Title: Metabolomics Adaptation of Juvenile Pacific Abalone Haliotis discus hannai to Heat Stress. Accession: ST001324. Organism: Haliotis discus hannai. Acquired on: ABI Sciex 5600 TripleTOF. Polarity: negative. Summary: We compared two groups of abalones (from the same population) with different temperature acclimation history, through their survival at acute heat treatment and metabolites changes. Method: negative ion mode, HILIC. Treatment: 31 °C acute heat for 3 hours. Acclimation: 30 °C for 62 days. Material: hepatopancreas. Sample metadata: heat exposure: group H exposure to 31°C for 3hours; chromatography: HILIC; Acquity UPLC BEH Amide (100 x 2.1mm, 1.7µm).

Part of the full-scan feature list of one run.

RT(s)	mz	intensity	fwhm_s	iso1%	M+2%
113	274.072	1.5e3	5	-	-
114	483.297	5.8e3	7	32	-
114	255.112	4.6e3	4	-	-
114	194.041	4.3e3	10	-	-
114	309.085	3.2e3	4	-	-
114	323.035	2.6e3	10	-	-
114	351.067	2.3e3	4	-	-
114	144.964	2.2e3	9	-	-
114	397.185	1.9e3	7	-	-
114	210.054	1.6e3	5	-	-
114	703.306	1.4e3	33	-	-
114	700.443	5.5e3	4	50	-
114	556.370	5.5e3	3	38	-
114	581.271	4.8e3	10	-	-
114	303.248	4.3e3	4	-	-
114	595.200	4.3e3	4	48	57
114	521.339	4.2e3	4	-	-
114	241.084	4.1e3	7	-	-
114	583.394	3.7e3	5	-	-
114	644.382	2.5e3	4	-	-
114	135.037	2.3e3	7	-	-
114	600.257	2.1e3	8	-	-
114	599.198	2.1e3	5	-	-
114	475.293	1.8e3	3	-	-
114	371.875	1.8e3	5	-	-
114	302.049	1.6e3	13	-	-
114	125.103	1.5e3	13	-	-
115	293.059	1.5e4	8	-	-
115	260.047	8.5e3	8	-	-
115	461.312	7.0e3	4	-	-
115	659.394	3.9e3	4	-	-
115	375.869	2.1e3	6	-	-
115	349.891	1.6e3	53	-	-
116	239.061	1.2e4	5	15	-
116	93.977	1.0e4	5	-	-
116	125.968	9.3e3	5	-	-
116	373.870	4.1e3	6	-	-
116	119.022	3.7e3	15	-	-
116	283.965	3.6e3	3	-	-
116	531.267	2.9e3	4	-	-
116	176.010	2.9e3	8	-	-
116	460.261	2.8e3	15	-	-
116	372.167	2.7e3	16	-	-
116	229.166	2.6e3	7	-	-
116	154.954	2.6e3	6	-	-
116	480.297	1.7e3	6	-	-
116	277.017	1.6e3	16	-	-
116	914.640	1.5e3	3	-	-
117	558.429	5.6e3	3	-	-
117	459.297	4.2e3	3	-	-
117	439.328	3.0e3	4	-	-
117	532.358	2.9e3	4	-	-
117	519.319	2.6e3	4	-	-
117	603.257	2.3e3	9	-	-
117	1175.460	2.2e3	5	74	-
117	473.278	2.2e3	3	-	-
117	301.231	2.1e3	4	-	-
117	884.591	1.4e3	4	-	-
117	204.043	9.8e3	7	-	-
117	280.137	4.0e3	10	-	-
117	209.128	3.1e3	9	-	-
117	401.126	2.9e3	8	-	-
118	175.081	3.4e3	4	-	-
118	894.633	3.3e3	7	65	47
118	283.020	2.9e3	10	-	-
118	582.275	2.6e3	10	-	-
118	373.220	2.3e3	10	-	-
118	887.605	1.6e3	4	-	-
119	892.649	6.0e3	5	55	-
119	238.051	5.3e3	10	-	-
119	748.567	4.5e3	6	-	-
119	890.632	3.7e3	4	62	-
119	928.585	3.2e3	4	56	-
119	502.278	2.9e3	6	-	-
119	399.113	2.7e3	10	-	-
119	930.603	2.6e3	7	-	-
119	750.583	2.3e3	4	-	-
119	262.051	2.2e3	13	-	-
119	889.624	2.0e3	4	-	-
119	626.268	2.0e3	6	-	-
119	635.309	1.9e3	5	-	-
119	187.105	1.8e3	5	-	-
119	305.053	1.8e3	4	-	-
119	804.598	1.7e3	3	-	-
119	985.651	1.7e3	4	-	-
119	538.255	1.5e3	4	-	-
119	984.644	1.5e3	4	-	-
119	776.600	1.4e3	5	-	-
119	747.538	1.4e3	6	-	-
120	868.616	1.2e4	7	56	27
120	860.592	7.5e3	4	46	-
120	862.605	6.9e3	4	49	-
120	790.579	5.5e3	5	43	-
120	512.293	4.1e3	7	-	-
120	318.146	4.0e3	7	-	-
120	858.576	3.7e3	4	-	-
120	721.527	3.5e3	6	-	-
120	239.029	3.4e3	3	-	-
120	792.598	3.3e3	8	-	-
120	850.609	2.8e3	6	54	-
120	276.068	2.6e3	9	-	-
120	722.551	2.4e3	7	-	-
120	943.599	2.4e3	7	-	-
120	734.551	2.1e3	4	-	-
120	261.149	1.6e3	6	-	-
120	847.606	1.5e3	4	-	-
120	202.025	1.5e3	6	-	-
120	291.080	1.4e3	7	-	-
120	387.079	7.0e3	13	-	-
120	719.504	4.7e3	6	-	-
120	720.533	4.0e3	4	-	-
120	959.632	3.6e3	6	62	53
120	452.355	3.5e3	14	-	-
120	853.622	3.0e3	6	-	-
120	818.574	2.6e3	4	54	-
120	874.577	2.4e3	3	-	-
120	784.535	2.4e3	4	61	-
120	632.402	2.3e3	13	-	-
120	958.634	2.2e3	5	-	-
120	478.269	2.1e3	5	-	-
120	290.131	1.8e3	8	-	-
120	159.009	1.7e3	13	-	-
120	141.996	1.7e3	15	-	-
120	442.287	1.5e3	4	-	-
121	816.567	1.1e4	4	-	-
121	836.588	7.9e3	6	53	-
121	902.572	7.8e3	6	65	-
121	693.485	5.0e3	7	-	-
121	778.580	4.0e3	6	47	-
121	143.114	3.8e3	16	-	-
121	920.592	3.8e3	14	51	41
121	945.612	2.4e3	16	76	-
121	155.079	1.6e3	9	-	-
122	673.358	1.3e4	6	37	14
122	917.582	1.3e4	4	52	-
122	824.590	1.1e4	5	60	-
122	335.144	1.1e4	8	18	-
122	826.599	7.6e3	6	46	30
122	994.644	6.2e3	4	60	47
122	821.590	4.1e3	6	68	-
122	133.056	2.4e3	21	-	-
122	354.124	1.9e3	7	-	-
122	307.207	1.8e3	10	-	-
122	547.346	1.7e3	8	-	-
122	780.595	1.7e3	6	-	-
122	556.368	1.5e3	3	-	-
123	815.570	1.2e4	5	-	-
123	215.053	7.7e3	5	-	-
123	183.025	7.7e3	5	-	-
123	172.044	7.4e3	5	-	-
123	796.591	4.6e3	5	-	-
123	616.333	4.1e3	4	37	-
123	750.552	3.4e3	7	-	-
123	278.121	2.9e3	7	-	-
123	219.186	2.4e3	66	-	-
123	932.610	1.5e3	6	-	-
123	192.041	1.5e4	9	12	-
123	362.146	1.1e4	12	22	-
123	578.400	9.2e3	4	42	-
123	531.300	6.6e3	9	-	-
123	557.320	6.0e3	4	28	-
123	891.565	4.3e3	4	-	-
123	758.514	3.1e3	4	50	-
123	537.277	3.0e3	9	-	-
123	874.537	2.5e3	4	-	-
123	834.570	2.2e3	4	-	-
123	795.574	2.1e3	5	-	-
123	667.466	1.7e3	4	-	-
124	124.013	1.1e4	9	-	-
124	788.546	6.5e3	4	46	-
124	914.641	4.2e3	9	-	-
124	886.609	3.7e3	6	69	-
124	968.624	2.9e3	4	-	-
124	877.556	2.6e3	10	65	-
124	752.558	2.2e3	4	-	-
124	389.227	2.0e3	9	-	-
124	153.073	1.9e3	6	-	-
125	738.543	1.4e4	4	37	24
125	242.188	1.2e4	5	-	-
125	91.059	1.1e4	6	-	-
125	229.093	1.0e4	4	-	-
125	816.581	9.4e3	3	-	-
125	888.623	5.2e3	6	-	-
125	583.340	2.2e3	5	-	-
125	397.112	2.0e3	3	-	-
126	379.267	7.1e3	9	-	-
126	529.282	4.6e3	5	-	-
126	890.640	3.1e3	5	-	-
126	240.135	2.7e3	3	-	-
126	707.329	1.8e3	6	-	-
126	433.193	1.7e3	4	-	-
126	304.167	1.6e3	3	-	-
126	784.556	1.6e4	3	53	-
126	135.051	1.3e4	7	-	-
126	164.010	3.5e3	12	-	-
126	710.513	3.4e3	5	-	-
126	916.649	2.9e3	7	-	-
126	674.359	2.8e3	9	-	-
126	617.240	2.5e3	4	-	-
126	793.585	2.3e3	4	-	-
126	147.037	2.1e3	16	-	-
127	788.581	6.4e3	3	-	-
127	470.282	6.4e3	12	-	-
127	892.658	4.8e3	4	-	-
127	261.069	4.3e3	7	-	-
127	936.665	3.1e3	5	-	-
127	595.328	2.7e3	3	-	-
127	704.339	2.4e3	5	-	-
127	202.082	2.0e3	13	-	-
127	928.595	2.0e3	7	-	-
127	940.660	2.0e3	5	-	-
127	231.562	1.6e3	5	-	-
127	539.371	1.6e3	12	-	-
128	451.269	1.5e4	5	-	-
128	242.062	1.1e4	10	-	-
128	499.272	7.3e3	18	-	-
128	584.228	5.7e3	3	-	-
128	860.590	5.1e3	5	-	-
128	862.611	5.0e3	3	-	-
128	566.310	4.5e3	5	35	-
128	804.435	3.6e3	6	-	-
128	993.620	3.6e3	4	-	-
128	234.029	3.6e3	9	-	-
128	541.255	3.4e3	9	-	-
128	709.503	2.9e3	5	-	-
128	776.589	2.7e3	6	-	-
128	726.369	2.7e3	4	-	-
128	944.598	2.5e3	5	-	-
128	518.293	2.0e3	6	-	-
128	587.410	1.7e3	7	-	-
128	803.602	1.6e3	4	-	-
128	622.298	1.6e4	5	-	-
128	989.590	1.5e4	6	57	15
128	836.587	7.5e3	4	-	-
128	644.285	6.3e3	5	-	-
128	689.354	4.2e3	3	-	-
128	694.489	3.3e3	5	-	-
128	853.633	3.1e3	4	-	-
128	326.203	3.0e3	6	-	-
128	695.502	2.4e3	14	-	-
128	720.532	2.4e3	4	-	-
128	357.283	2.0e3	10	-	-
128	798.349	1.6e3	13	-	-
128	358.196	1.6e3	4	-	-
128	931.605	1.6e3	12	-	-
129	824.593	1.3e4	4	56	-
129	935.655	5.4e3	5	-	-
129	528.332	2.9e3	4	-	-
129	369.247	2.8e3	11	-	-
129	619.250	2.8e3	6	-	-
129	432.194	2.3e3	5	-	-
129	196.021	2.0e3	29	-	-
129	321.131	2.0e3	11	-	-
129	194.022	2.0e3	13	-	-
129	286.199	1.6e3	20	-	-
129	439.351	1.6e3	9	-	-
130	511.378	1.0e4	13	-	-
130	576.344	9.6e3	21	-	-
130	258.058	9.1e3	6	-	-
130	816.567	7.1e3	3	-	-
130	507.302	7.1e3	6	-	-
130	630.297	5.3e3	4	-	-
130	773.563	4.1e3	5	49	-
130	796.597	3.9e3	5	61	-
130	353.085	3.3e3	9	-	-
130	525.293	2.3e3	6	-	-
130	375.028	2.0e3	14	-	-
130	421.068	1.6e3	5	-	-
130	762.552	1.5e4	3	-	-
130	793.577	4.6e3	8	-	-
130	876.554	4.5e3	13	-	-
130	797.350	4.4e3	14	-	-
130	758.528	4.2e3	6	-	-
130	263.001	3.5e3	14	-	-
130	309.188	3.2e3	3	-	-
130	827.596	3.0e3	6	-	-
130	1186.847	2.6e3	5	-	-
130	563.344	2.6e3	7	-	-
130	820.613	2.6e3	4	-	-
130	601.247	2.0e3	7	-	-
131	244.040	1.1e4	5	-	-
131	325.200	9.5e3	15	-	-
131	617.308	8.1e3	3	-	-
131	161.052	7.7e3	9	-	-
131	798.573	7.0e3	4	57	-
131	766.583	6.8e3	6	-	-
131	506.281	6.4e3	8	-	-
131	800.584	4.9e3	8	-	-
131	226.175	4.6e3	28	-	-
131	302.070	3.9e3	21	-	-
131	407.151	3.6e3	7	-	-
131	768.562	2.7e3	4	-	-
131	217.056	2.7e3	6	-	-
131	845.615	1.7e3	11	-	-
131	340.222	1.7e3	6	-	-
131	190.027	1.6e3	6	-	-
131	549.345	1.6e3	5	-	-
131	285.197	1.5e4	10	-	-
131	738.545	1.2e4	3	-	-
131	815.603	6.9e3	3	-	-
131	452.355	5.3e3	9	-	-
131	792.579	5.0e3	11	-	-
131	818.631	4.9e3	7	-	-
131	494.259	3.9e3	12	-	-
131	800.595	3.9e3	10	-	-
131	450.209	3.4e3	4	-	-
131	533.273	3.1e3	4	-	-
131	752.552	3.0e3	8	-	-
131	500.276	2.8e3	12	-	-
131	751.563	2.6e3	6	-	-
131	878.576	2.3e3	4	-	-
131	347.206	2.2e3	4	-	-
131	324.085	1.6e3	3	-	-
131	279.079	1.6e3	6	-	-
131	625.313	1.6e3	6	-	-
132	236.035	1.7e4	11	-	-
132	784.550	1.5e4	3	-	-
132	381.064	1.0e4	7	-	-
132	790.603	9.4e3	10	52	-
132	222.055	8.4e3	8	-	-
132	766.560	7.8e3	6	-	-
132	489.326	7.7e3	16	-	-
132	785.567	7.2e3	3	-	-
132	590.356	7.1e3	7	-	-
132	673.364	6.2e3	5	-	-
132	498.318	6.2e3	4	-	-
132	234.056	5.7e3	8	-	-
132	207.034	5.0e3	7	-	-
132	511.196	4.5e3	4	-	-
132	503.269	4.2e3	5	-	-
132	482.289	4.2e3	4	-	-
132	423.182	4.1e3	4	-	-
132	225.039	4.0e3	6	-	-
132	893.578	3.2e3	11	76	-
132	630.289	3.2e3	5	-	-
132	724.528	2.9e3	4	-	-
132	802.599	2.5e3	4	-	-
132	277.018	2.5e3	15	-	-
132	332.164	2.4e3	4	-	-
132	111.013	2.3e3	7	-	-
132	142.987	1.7e3	6	-	-
132	462.274	1.7e3	4	-	-
133	786.567	1.2e4	4	54	-
133	708.497	5.8e3	4	-	-
133	137.034	5.1e3	16	-	-
133	387.210	3.8e3	6	-	-
133	281.265	2.6e3	4	-	-
133	563.336	2.5e3	5	-	-
133	516.357	2.4e3	19	-	-
133	776.582	2.2e3	6	-	-
133	585.241	2.1e3	6	-	-
133	213.171	6.8e3	22	-	-
133	488.333	6.0e3	31	-	-
133	320.130	5.7e3	25	-	-
133	239.068	3.2e3	5	-	-
133	264.982	2.0e3	5	-	-
133	135.037	1.9e3	4	-	-
133	303.899	1.8e3	10	-	-
133	60.020	1.8e3	4	-	-
134	197.042	9.7e3	5	-	-
134	173.018	9.5e3	10	-	-
134	169.081	5.6e3	3	-	-
134	581.266	4.5e3	4	-	-
134	138.995	3.6e3	12	-	-
134	765.586	3.0e3	4	-	-
134	283.965	2.6e3	6	-	-
134	115.081	2.3e3	3	-	-
134	578.351	1.7e3	6	-	-
134	353.080	1.5e3	4	-	-
135	208.039	1.3e4	7	-	-
135	181.009	8.2e3	11	-	-
135	369.245	4.3e3	13	-	-
135	750.568	4.1e3	4	-	-
135	219.186	3.0e3	31	-	-
135	772.552	2.9e3	7	-	-
135	394.283	2.1e3	3	-	-
135	185.165	1.7e3	5	-	-
135	201.044	1.6e3	3	-	-
135	122.042	1.5e3	4	-	-
135	311.053	1.5e3	6	-	-
135	130.073	9.1e3	5	-	-
135	736.545	8.9e3	5	-	-
135	174.064	7.4e3	5	-	-
135	557.318	6.6e3	4	-	-
135	355.261	4.4e3	4	-	-
135	313.218	2.6e3	9	-	-
135	159.037	2.4e3	4	-	-
135	712.509	2.2e3	7	-	-
135	264.106	2.0e3	3	-	-
135	572.341	1.9e3	12	-	-
135	592.354	1.5e3	5	-	-
136	531.300	1.3e4	5	47	-
136	166.025	6.1e3	12	-	-
136	232.039	5.1e3	5	-	-
136	589.242	4.8e3	10	-	-
136	455.264	4.1e3	5	28	-
136	216.037	2.7e3	4	-	-
136	217.031	2.3e3	5	-	-
137	134.053	1.6e4	4	-	-
137	177.049	1.2e4	9	-	-
